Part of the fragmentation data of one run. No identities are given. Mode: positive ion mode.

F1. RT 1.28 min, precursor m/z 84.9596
<mz_array>84.9597 75.9678 78.0201</mz_array>
<intensity_array>1000 8 7</intensity_array>

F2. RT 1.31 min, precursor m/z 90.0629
<mz_array>79.0179 88.0231 87.0040 90.0631 84.0126</mz_array>
<intensity_array>1000 393 298 143 17</intensity_array>

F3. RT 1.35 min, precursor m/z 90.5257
<mz_array>79.0179 88.0230 88.0041 82.0112</mz_array>
<intensity_array>1000 493 109 16</intensity_array>

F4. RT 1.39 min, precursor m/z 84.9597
<mz_array>84.9597 85.0396 85.0760 85.0285 85.0476 85.0842 85.0650</mz_array>
<intensity_array>1000 112 80 79 31 13 12</intensity_array>

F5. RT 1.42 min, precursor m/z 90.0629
<mz_array>79.0180 88.0231 87.0041 90.0630 75.9882 81.0996 82.9711</mz_array>
<intensity_array>1000 461 277 156 21 21 21</intensity_array>

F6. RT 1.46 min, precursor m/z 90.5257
<mz_array>79.0179 88.0231 88.0042</mz_array>
<intensity_array>1000 353 61</intensity_array>

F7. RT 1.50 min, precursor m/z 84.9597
<mz_array>84.9597 85.0396 85.0760 85.0285 85.0477 85.0649</mz_array>
<intensity_array>1000 126 104 81 36 17</intensity_array>

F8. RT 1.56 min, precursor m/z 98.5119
<mz_array>87.0040 90.9476 96.0092 77.9989</mz_array>
<intensity_array>1000 132 96 95</intensity_array>

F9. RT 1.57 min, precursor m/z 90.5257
<mz_array>79.0179 88.0231</mz_array>
<intensity_array>1000 442</intensity_array>

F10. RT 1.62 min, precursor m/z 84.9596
<mz_array>84.9597 85.0396 85.0761 85.0285 85.0476 85.0648</mz_array>
<intensity_array>1000 160 112 73 24 23</intensity_array>

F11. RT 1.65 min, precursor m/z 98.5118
<mz_array>87.0040 90.9476 96.0091 77.9988</mz_array>
<intensity_array>1000 134 99 90</intensity_array>

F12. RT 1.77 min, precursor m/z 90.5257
<mz_array>79.0179 88.0231 76.5153 90.5258 79.5196 81.3425 86.7514</mz_array>
<intensity_array>1000 562 197 52 37 23 21</intensity_array>

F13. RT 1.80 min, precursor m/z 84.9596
<mz_array>84.9597 78.9597</mz_array>
<intensity_array>1000 12</intensity_array>

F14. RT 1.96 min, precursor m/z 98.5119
<mz_array>87.0040 90.9476 77.9988 96.0093 79.0544 81.0699</mz_array>
<intensity_array>1000 139 113 88 11 10</intensity_array>

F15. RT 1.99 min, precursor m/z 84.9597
<mz_array>84.9597 85.0396 85.0760 85.0285 85.0475 85.0649 85.0841 85.1165</mz_array>
<intensity_array>1000 217 125 88 37 34 26 16</intensity_array>

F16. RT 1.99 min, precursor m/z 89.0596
<mz_array>87.0040</mz_array>
<intensity_array>1000</intensity_array>

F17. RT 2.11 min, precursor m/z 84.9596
<mz_array>84.9597 83.0668</mz_array>
<intensity_array>1000 15</intensity_array>

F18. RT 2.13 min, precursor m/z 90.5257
<mz_array>79.0179 88.0230 81.9421 85.0185</mz_array>
<intensity_array>1000 439 35 34</intensity_array>

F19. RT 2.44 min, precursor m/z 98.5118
<mz_array>87.0040 90.9477 77.9987 96.0092 81.0697</mz_array>
<intensity_array>1000 158 113 101 21</intensity_array>

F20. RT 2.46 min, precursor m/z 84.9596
<mz_array>84.9597 85.0396 85.0760 85.0284 85.0647</mz_array>
<intensity_array>1000 148 104 91 29</intensity_array>

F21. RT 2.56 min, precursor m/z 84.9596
<mz_array>84.9597 85.0395 85.0760 85.0284 85.0649</mz_array>
<intensity_array>1000 191 116 95 30</intensity_array>

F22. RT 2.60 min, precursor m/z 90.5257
<mz_array>79.0180 88.0232</mz_array>
<intensity_array>1000 544</intensity_array>

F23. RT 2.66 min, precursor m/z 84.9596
<mz_array>84.9597 85.0398 85.0759 85.0284 85.0645</mz_array>
<intensity_array>1000 117 116 52 18</intensity_array>

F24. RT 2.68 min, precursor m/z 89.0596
<mz_array>87.0040</mz_array>
<intensity_array>1000</intensity_array>

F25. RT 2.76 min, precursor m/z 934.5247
<mz_array>401.2028 183.1490 304.1495 185.0919 611.3392 268.1288 126.0548 282.1442 421.2440 195.1126 189.0868 207.0974 300.1546 157.0972 98.0600 383.1921 211.1441 286.1393 506.3338 534.3284 203.1015 167.1179 324.1920 365.1817 86.0965 339.2030 171.0763 296.1961</mz_array>
<intensity_array>1000 191 163 98 74 57 55 50 44 41 40 40 39 38 38 34 31 18 17 15 14 14 14 13 13 13 11 11</intensity_array>

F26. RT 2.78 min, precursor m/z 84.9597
<mz_array>84.9597 85.0398 85.0285 85.0760 85.0478 85.0843 85.0647</mz_array>
<intensity_array>1000 134 72 62 17 15 14</intensity_array>

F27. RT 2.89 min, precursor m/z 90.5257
<mz_array>79.0180 88.0232 80.0185</mz_array>
<intensity_array>1000 454 38</intensity_array>

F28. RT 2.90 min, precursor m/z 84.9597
<mz_array>84.9597 85.0396 85.0761 85.0285 85.0842</mz_array>
<intensity_array>1000 118 89 71 16</intensity_array>

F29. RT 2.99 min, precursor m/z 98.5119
<mz_array>87.0040 90.9476 96.0093 77.9988</mz_array>
<intensity_array>1000 157 87 48</intensity_array>

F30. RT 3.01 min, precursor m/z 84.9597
<mz_array>84.9597 77.0777</mz_array>
<intensity_array>1000 11</intensity_array>

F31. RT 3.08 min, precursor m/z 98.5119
<mz_array>87.0040 90.9475 77.9988 96.0092 81.0698</mz_array>
<intensity_array>1000 181 121 96 29</intensity_array>

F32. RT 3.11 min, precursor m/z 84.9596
<mz_array>84.9597 85.0395 85.0760 85.0285 85.0474 85.0647</mz_array>
<intensity_array>1000 128 87 60 18 14</intensity_array>

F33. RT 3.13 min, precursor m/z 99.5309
<mz_array>79.0179 82.0653 88.0042 83.0130 81.0699 97.0095 88.0232 83.0491 82.0287</mz_array>
<intensity_array>1000 926 907 826 766 756 572 510 383</intensity_array>

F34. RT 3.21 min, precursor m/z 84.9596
<mz_array>84.9597 85.0396 85.0760 85.0283 85.0475</mz_array>
<intensity_array>1000 116 71 64 17</intensity_array>

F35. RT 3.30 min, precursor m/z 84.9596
<mz_array>84.9597 85.0397 85.0760 85.0286 85.0515 85.0648</mz_array>
<intensity_array>1000 135 88 29 21 19</intensity_array>

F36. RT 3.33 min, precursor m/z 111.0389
<mz_array>88.0041 94.0286 79.0179 88.0230 97.0094 83.0604 87.0040</mz_array>
<intensity_array>1000 853 767 588 467 410 383</intensity_array>

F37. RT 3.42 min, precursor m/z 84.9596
<mz_array>84.9597 80.0168</mz_array>
<intensity_array>1000 12</intensity_array>

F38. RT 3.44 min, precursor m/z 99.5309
<mz_array>82.0289 82.0652 81.0698</mz_array>
<intensity_array>1000 424 342</intensity_array>

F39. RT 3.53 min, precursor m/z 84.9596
<mz_array>84.9597 75.9200 75.9245</mz_array>
<intensity_array>1000 16 15</intensity_array>

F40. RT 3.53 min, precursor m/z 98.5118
<mz_array>87.0041 90.9476 96.0092 81.0701 77.9991</mz_array>
<intensity_array>1000 209 50 50 38</intensity_array>

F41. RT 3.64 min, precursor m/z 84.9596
<mz_array>84.9597 85.0397 85.0758 85.0283</mz_array>
<intensity_array>1000 167 112 37</intensity_array>

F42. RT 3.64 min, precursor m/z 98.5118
<mz_array>87.0040 90.9478 96.0094 77.9990</mz_array>
<intensity_array>1000 177 149 88</intensity_array>

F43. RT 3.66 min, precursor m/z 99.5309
<mz_array>88.0042 82.0653 82.0291 83.0130</mz_array>
<intensity_array>1000 911 859 732</intensity_array>

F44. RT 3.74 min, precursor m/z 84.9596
<mz_array>84.9597 77.0547</mz_array>
<intensity_array>1000 17</intensity_array>

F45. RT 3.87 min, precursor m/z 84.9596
<mz_array>84.9597 85.0397 85.0761 85.0284 85.0646</mz_array>
<intensity_array>1000 247 236 54 31</intensity_array>

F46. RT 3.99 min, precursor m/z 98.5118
<mz_array>87.0040 90.9477 81.0448 96.0089</mz_array>
<intensity_array>1000 167 150 58</intensity_array>

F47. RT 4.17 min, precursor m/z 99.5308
<mz_array>82.0649 82.0287 88.0040 81.0447 83.0127 83.0493 83.0856 81.0700</mz_array>
<intensity_array>1000 509 435 433 412 395 322 320</intensity_array>

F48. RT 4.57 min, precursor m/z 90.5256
<mz_array>79.0180 88.0232 79.0138</mz_array>
<intensity_array>1000 340 168</intensity_array>

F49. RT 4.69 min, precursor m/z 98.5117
<mz_array>87.0040 90.9476 81.0449 77.9987 93.8835 81.0701 82.0290 81.0164</mz_array>
<intensity_array>1000 87 73 57 44 44 43 40</intensity_array>

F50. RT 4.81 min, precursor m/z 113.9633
<mz_array>91.0010 90.9475 86.0599 113.9633 81.9960 108.9582 91.0573 96.0806 100.0063 79.0545 97.0284 97.0650 76.1059</mz_array>
<intensity_array>1000 538 237 166 130 124 95 41 38 35 24 21 21</intensity_array>

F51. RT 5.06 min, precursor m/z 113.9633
<mz_array>91.0011 90.9476 86.0602 81.9959 113.9636 91.0572 108.9582 96.0808 100.0062 97.0841 79.0541</mz_array>
<intensity_array>1000 205 156 123 90 68 56 27 21 18 17</intensity_array>

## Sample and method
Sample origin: Homo sapiens
Acquired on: Q Exactive
Preparation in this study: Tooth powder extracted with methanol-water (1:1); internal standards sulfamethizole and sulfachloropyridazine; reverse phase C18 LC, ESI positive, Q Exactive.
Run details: method: C18 reverse phase, ESI positive, Q Exactive; material: tooth powder; extract: methanol-water (1:1); clinical group: no disease reported
Title: phase2 1000 teeth
